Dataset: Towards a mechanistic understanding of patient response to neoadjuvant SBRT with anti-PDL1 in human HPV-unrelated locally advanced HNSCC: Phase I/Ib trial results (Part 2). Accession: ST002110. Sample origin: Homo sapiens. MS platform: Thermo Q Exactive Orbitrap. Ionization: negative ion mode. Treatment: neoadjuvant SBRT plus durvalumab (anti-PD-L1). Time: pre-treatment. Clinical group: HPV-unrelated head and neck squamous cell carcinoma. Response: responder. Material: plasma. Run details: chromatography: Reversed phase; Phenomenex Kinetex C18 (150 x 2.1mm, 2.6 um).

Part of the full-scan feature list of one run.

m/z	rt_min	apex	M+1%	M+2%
674.949	0.75	7.5e4	-	-
346.937	0.75	7.4e4	-	-
578.931	0.75	6.4e4	-	-
388.922	0.75	6.0e4	-	-
696.952	0.75	5.3e4	-	-
660.935	0.75	5.3e4	-	-
750.926	0.75	5.2e4	-	-
620.915	0.75	5.1e4	-	-
682.937	0.75	5.0e4	-	-
548.978	0.75	5.0e4	-	-
534.963	0.75	4.9e4	-	-
414.925	0.75	4.9e4	-	-
278.950	0.75	4.9e4	-	-
684.917	0.75	4.8e4	-	-
173.103	0.75	4.6e4	-	-
322.932	0.75	4.5e4	-	-
307.958	0.75	4.5e4	-	-
564.915	0.75	4.4e4	-	-
538.912	0.75	4.2e4	-	-
778.956	0.75	3.7e4	-	-
271.070	0.75	3.7e4	-	-
832.928	0.75	3.4e4	-	-
702.918	0.75	3.2e4	-	-
846.943	0.75	2.6e4	-	-
352.978	0.75	2.5e4	-	-
588.935	0.75	2.5e4	-	-
524.896	0.75	2.4e4	-	-
434.981	0.75	2.3e4	-	-
534.925	0.75	1.0e5	-	-
496.928	0.75	6.2e4	-	-
628.965	0.75	4.7e4	-	-
456.910	0.75	3.9e4	-	-
632.902	0.75	3.0e4	-	-
482.912	0.75	2.8e4	-	-
308.916	0.75	2.2e4	-	-
390.919	0.75	2.2e4	-	-
215.009	0.75	1.9e4	-	-
452.923	0.76	9.5e4	-	-
668.921	0.76	6.8e4	-	-
614.949	0.76	6.6e4	-	-
602.913	0.76	5.7e4	-	-
764.940	0.76	4.1e4	-	-
818.912	0.76	3.9e4	-	-
804.897	0.76	3.9e4	-	-
520.910	0.76	3.7e4	-	-
332.922	0.76	2.5e4	-	-
384.935	0.76	1.9e5	-	-
518.930	0.76	1.3e5	-	-
238.931	0.76	1.2e5	-	-
532.946	0.76	1.0e5	-	-
345.015	0.76	1.0e5	-	-
466.976	0.76	1.0e5	-	-
306.919	0.76	9.8e4	-	-
586.918	0.76	9.5e4	-	-
464.959	0.76	9.0e4	-	-
600.934	0.76	8.9e4	-	-
654.905	0.76	8.7e4	-	-
128.958	0.76	7.5e4	-	-
546.962	0.76	6.2e4	-	-
199.069	0.76	6.2e4	-	-
284.990	0.76	5.5e4	-	-
722.893	0.76	5.5e4	-	-
736.910	0.76	5.1e4	-	-
478.974	0.76	4.5e4	-	-
240.928	0.76	4.3e4	-	-
427.018	0.76	4.2e4	-	-
790.881	0.76	4.1e4	-	-
374.906	0.76	3.8e4	-	-
386.931	0.76	2.9e4	-	-
264.934	0.76	2.8e4	-	-
299.006	0.76	2.7e4	-	-
366.993	0.76	2.6e4	-	-
374.943	0.76	1.9e4	-	-
338.962	0.76	1.8e4	-	-
364.940	0.76	1.7e4	-	-
398.988	0.77	1.8e5	-	-
382.956	0.77	1.3e5	-	-
504.915	0.77	1.2e5	-	-
452.960	0.77	1.2e5	-	-
450.943	0.77	1.1e5	-	-
572.903	0.77	8.2e4	-	-
396.971	0.77	6.9e4	-	-
170.943	0.77	6.6e4	-	-
640.890	0.77	5.6e4	-	-
708.877	0.77	4.8e4	-	-
520.948	0.77	4.4e4	-	-
254.926	0.77	4.0e4	-	-
506.932	0.77	3.8e4	-	-
400.945	0.77	2.6e4	-	-
248.996	0.78	1.7e5	-	-
438.944	0.78	1.1e5	-	-
558.887	0.78	5.6e4	-	-
421.070	0.78	3.3e4	-	-
626.875	0.78	2.7e4	-	-
428.915	0.78	2.4e4	-	-
285.095	0.78	2.1e5	-	-
436.928	0.78	1.4e5	-	-
145.049	0.78	1.4e5	-	-
356.940	0.78	1.2e5	-	-
87.044	0.78	1.1e5	-	-
339.067	0.78	1.1e5	-	-
353.083	0.78	7.7e4	-	-
490.899	0.78	7.7e4	-	-
278.924	0.78	5.9e4	-	-
544.908	0.78	5.7e4	-	-
530.891	0.78	5.3e4	-	-
612.896	0.78	5.3e4	-	-
424.928	0.78	5.0e4	-	-
81.033	0.78	4.4e4	-	-
360.928	0.78	3.6e4	-	-
210.936	0.78	3.6e4	-	-
261.051	0.78	3.5e4	-	-
412.884	0.78	3.3e4	-	-
209.079	0.78	3.2e4	-	-
328.984	0.78	3.1e4	-	-
494.886	0.78	2.8e4	-	-
346.911	0.78	2.8e4	-	-
185.081	0.78	2.8e4	-	-
598.879	0.78	2.7e4	-	-
626.911	0.78	2.4e4	-	-
460.927	0.78	2.3e4	-	-
332.959	0.78	2.1e4	-	-
304.927	0.78	2.0e4	-	-
362.924	0.78	1.8e4	-	-
322.914	0.78	1.7e4	-	-
167.031	0.79	1.9e5	-	-
422.912	0.79	1.5e5	-	-
394.917	0.79	1.4e5	-	-
115.919	0.79	1.2e5	-	-
128.979	0.79	1.2e5	-	-
408.933	0.79	1.2e5	-	-
314.969	0.79	1.1e5	-	-
246.981	0.79	1.0e5	-	-
462.905	0.79	1.0e5	-	-
276.908	0.79	9.8e4	-	-
476.921	0.79	9.7e4	-	-
293.062	0.79	8.7e4	-	-
225.074	0.79	8.2e4	-	-
235.019	0.79	8.1e4	-	-
361.049	0.79	7.1e4	-	-
229.019	0.79	7.0e4	-	-
528.876	0.79	6.4e4	-	-
344.896	0.79	6.4e4	-	-
162.967	0.79	6.2e4	-	-
342.963	0.79	6.1e4	-	-
542.892	0.79	5.4e4	-	-
302.911	0.79	5.3e4	-	-
142.995	0.79	5.0e4	-	-
596.863	0.79	4.7e4	-	-
422.949	0.79	4.3e4	-	-
490.936	0.79	3.9e4	-	-
568.869	0.79	3.8e4	-	-
384.889	0.79	3.6e4	-	-
558.923	0.79	3.6e4	-	-
318.943	0.79	3.6e4	-	-
370.899	0.79	3.4e4	-	-
358.911	0.79	3.3e4	-	-
314.927	0.79	3.3e4	-	-
566.853	0.79	3.2e4	-	-
582.885	0.79	3.1e4	-	-
610.879	0.79	2.9e4	-	-
278.906	0.79	2.9e4	-	-
280.921	0.79	2.7e4	-	-
426.899	0.79	2.6e4	-	-
410.951	0.79	2.6e4	-	-
217.029	0.79	2.5e4	-	-
333.054	0.79	2.5e4	-	-
452.877	0.79	2.5e4	-	-
375.065	0.79	2.4e4	-	-
315.044	0.79	2.3e4	-	-
159.065	0.79	2.3e4	-	-
296.952	0.79	2.2e4	-	-
518.847	0.79	2.1e4	-	-
410.891	0.79	2.1e4	-	-
310.968	0.79	1.8e4	-	-
340.946	0.79	1.5e5	-	-
392.902	0.79	1.3e5	-	-
234.923	0.79	8.0e4	-	-
460.889	0.79	7.3e4	-	-
500.881	0.79	5.5e4	-	-
406.917	0.79	5.3e4	-	-
316.901	0.79	5.1e4	-	-
474.904	0.79	4.7e4	-	-
210.917	0.79	4.5e4	-	-
274.916	0.79	3.6e4	-	-
142.948	0.79	3.6e4	-	-
290.924	0.79	3.6e4	-	-
88.976	0.79	1.9e4	-	-
318.897	0.79	1.7e4	-	-
324.914	0.80	1.7e5	-	-
272.958	0.80	1.7e5	-	-
208.920	0.80	1.5e5	-	-
432.894	0.80	5.5e4	-	-
430.878	0.80	4.7e4	-	-
498.866	0.80	3.9e4	-	-
247.056	0.80	3.2e4	-	-
342.904	0.80	2.8e4	-	-
340.888	0.80	2.6e4	-	-
331.039	0.80	2.1e4	-	-
330.917	0.80	1.8e4	-	-
380.881	0.80	1.2e4	-	-
364.906	0.81	8.4e4	-	-
248.913	0.81	7.7e4	-	-
338.930	0.81	7.4e4	-	-
160.934	0.81	4.3e4	-	-
272.901	0.81	4.3e4	-	-
402.883	0.81	4.2e4	-	-
314.885	0.81	4.1e4	-	-
378.922	0.81	3.5e4	-	-
250.910	0.81	2.8e4	-	-
468.855	0.81	2.5e4	-	-
470.871	0.81	2.3e4	-	-
612.796	0.81	2.3e4	-	-
176.983	0.81	2.2e4	-	-
444.894	0.81	2.1e4	-	-
226.931	0.81	1.6e4	-	-
420.849	0.81	1.2e4	-	-
378.864	0.81	1.1e4	-	-
296.919	0.82	1.9e5	-	-
180.925	0.82	1.8e5	-	-
294.903	0.82	1.5e5	-	-
334.896	0.82	1.4e5	-	-
268.924	0.82	1.4e5	-	-
230.947	0.82	1.3e5	-	-
274.976	0.82	1.3e5	-	-
400.868	0.82	9.7e4	-	-
362.891	0.82	8.7e4	-	-
286.890	0.82	8.0e4	-	-
220.918	0.82	7.2e4	-	-
92.927	0.82	7.0e4	-	-
144.974	0.82	6.9e4	-	-
206.928	0.82	5.6e4	-	-
270.960	0.82	5.5e4	-	-
182.922	0.82	5.3e4	-	-
94.924	0.82	5.2e4	-	-
118.950	0.82	5.1e4	-	-
222.936	0.82	5.0e4	-	-
244.905	0.82	4.9e4	-	-
446.911	0.82	4.5e4	-	-
176.975	0.82	3.9e4	-	-
244.963	0.82	3.8e4	-	-
230.986	0.82	3.8e4	-	-
380.940	0.82	3.6e4	-	-
506.832	0.82	3.2e4	-	-
286.974	0.82	3.2e4	-	-
178.933	0.82	3.0e4	-	-
132.922	0.82	2.9e4	-	-
312.893	0.82	2.6e4	-	-
248.895	0.82	2.5e4	-	-
124.982	0.82	2.5e4	-	-
552.876	0.82	2.5e4	-	-
115.000	0.82	2.4e4	-	-
198.892	0.82	2.3e4	-	-
238.884	0.82	2.2e4	-	-
328.901	0.82	2.2e4	-	-
392.855	0.82	2.2e4	-	-
546.824	0.82	2.2e4	-	-
416.898	0.82	2.1e4	-	-
332.935	0.82	2.0e4	-	-
206.897	0.82	2.0e4	-	-
458.826	0.82	1.9e4	-	-
347.886	0.82	1.7e4	-	-
482.870	0.82	1.7e4	-	-
120.947	0.82	1.6e4	-	-
416.841	0.82	1.5e4	-	-
508.848	0.82	1.5e4	-	-
288.933	0.82	1.4e4	-	-
250.957	0.82	1.4e4	-	-
394.851	0.82	1.4e4	-	-
286.916	0.82	1.2e4	-	-
368.893	0.82	1.0e4	-	-
100.984	0.82	1.9e5	-	-
270.942	0.82	9.1e4	-	-
246.898	0.82	7.0e4	-	-
310.935	0.82	6.5e4	-	-
74.960	0.82	6.3e4	-	-
168.972	0.82	6.1e4	-	-
182.988	0.82	5.1e4	-	-
352.862	0.82	4.7e4	-	-
376.907	0.82	3.6e4	-	-
184.967	0.82	3.3e4	-	-
262.929	0.82	3.0e4	-	-
310.877	0.82	2.9e4	-	-
272.921	0.82	2.7e4	-	-
288.887	0.82	2.5e4	-	-
202.952	0.82	2.3e4	-	-
350.870	0.82	2.2e4	-	-
186.938	0.82	2.1e4	-	-
138.998	0.82	2.0e4	-	-
220.944	0.82	1.8e4	-	-
352.945	0.82	1.7e4	-	-
658.841	0.82	1.6e4	-	-
240.881	0.82	1.4e4	-	-
244.874	0.82	1.4e4	-	-
405.028	0.82	1.4e4	-	-
354.859	0.82	1.3e4	-	-
200.954	0.82	1.2e4	-	-
151.000	0.82	1.2e4	-	-
224.934	0.82	1.1e4	-	-
140.977	0.83	1.9e4	-	-
204.913	0.85	3.1e4	-	-
224.915	0.85	1.5e4	-	-
235.986	0.85	1.2e4	-	-
122.966	0.86	1.2e5	-	-
150.961	0.86	9.1e4	-	-
166.956	0.86	8.0e4	-	-
164.977	0.86	6.2e4	-	-
148.042	0.86	2.9e4	-	-
76.957	0.86	2.6e4	-	-
194.905	0.86	2.5e4	-	-
156.964	0.86	2.0e4	-	-
140.932	0.86	1.5e4	-	-
95.979	0.86	1.4e4	-	-
96.987	0.86	1.3e4	-	-
166.935	0.86	1.3e4	-	-
222.915	0.86	2.7e4	-	-
135.030	0.87	9.7e4	-	-
202.048	0.87	7.0e4	-	-
248.054	0.87	5.7e4	-	-
154.927	0.87	1.5e4	-	-
156.954	0.87	1.3e4	-	-
90.932	0.87	1.1e4	-	-
198.074	0.88	8.8e4	-	-
135.893	0.88	7.3e4	-	-
160.892	0.88	5.9e4	-	-
248.978	0.88	3.8e4	-	-
158.892	0.88	3.4e4	-	-
132.899	0.88	3.3e4	-	-
226.830	0.88	3.3e4	-	-
243.062	0.88	3.2e4	-	-
170.079	0.88	3.1e4	-	-
178.902	0.88	2.4e4	-	-
188.905	0.88	2.4e4	-	-
165.031	0.88	2.3e4	-	-
156.920	0.88	2.2e4	-	-
184.949	0.88	2.1e4	-	-
158.943	0.88	2.0e4	-	-
294.940	0.88	1.9e4	-	-
238.067	0.88	1.9e4	-	-
228.964	0.88	1.8e4	-	-
138.909	0.88	1.7e4	-	-
252.925	0.88	1.6e4	-	-
200.889	0.88	1.2e4	-	-
116.958	0.88	1.2e4	-	-
150.888	0.88	1.2e4	-	-
115.002	0.88	1.2e4	-	-
184.937	0.88	1.1e4	-	-
173.081	0.88	1.1e4	-	-
186.953	0.88	1.1e4	-	-
118.941	0.88	1.0e4	-	-
266.941	0.88	9.8e3	-	-
162.967	0.89	6.0e4	-	-
132.981	0.89	4.9e4	-	-
261.941	0.89	3.0e4	-	-
137.891	0.89	2.6e4	-	-
129.018	0.89	2.6e4	-	-
156.942	0.89	1.9e4	-	-
262.907	0.89	1.7e4	-	-
268.959	0.89	1.3e4	-	-
196.935	0.89	1.2e4	-	-
82.016	0.89	1.1e4	-	-
312.927	0.89	1.1e4	-	-
272.083	0.89	1.0e4	-	-
228.975	0.89	8.9e3	-	-
164.894	0.89	3.4e4	-	-
192.926	0.89	2.0e4	-	-
185.081	0.89	1.4e4	-	-
762.689	0.89	1.3e4	-	-
250.975	0.89	1.2e4	-	-
161.099	0.89	9.6e3	-	-
316.922	0.89	9.5e3	-	-
724.713	0.90	2.7e4	-	-
734.697	0.90	1.2e4	-	-
716.747	0.91	3.2e4	-	-
770.719	0.91	1.3e4	-	-
472.886	0.91	2.4e4	-	-
195.065	0.91	1.5e4	-	-
91.029	0.92	1.7e5	-	-
162.892	0.92	8.8e4	-	-
90.970	0.92	5.4e4	-	-
156.894	0.92	5.1e4	-	-
740.708	0.92	2.9e4	-	-
166.896	0.92	2.8e4	-	-
848.753	0.92	1.9e4	-	-
104.034	0.92	1.6e4	-	-
714.685	0.92	1.5e4	-	-
116.948	0.92	1.3e4	-	-
141.066	0.92	1.1e4	-	-
702.732	0.93	1.4e5	-	-
656.726	0.93	6.2e4	-	-
718.727	0.93	5.4e4	-	-
692.703	0.93	5.1e4	-	-
674.737	0.93	4.9e4	-	-
462.842	0.93	4.9e4	-	-
635.747	0.93	4.8e4	-	-
161.893	0.93	3.9e4	-	-
203.947	0.93	1.7e4	-	-
107.011	0.93	1.2e4	-	-
738.729	0.93	1.2e4	-	-
113.059	0.93	9.7e3	-	-
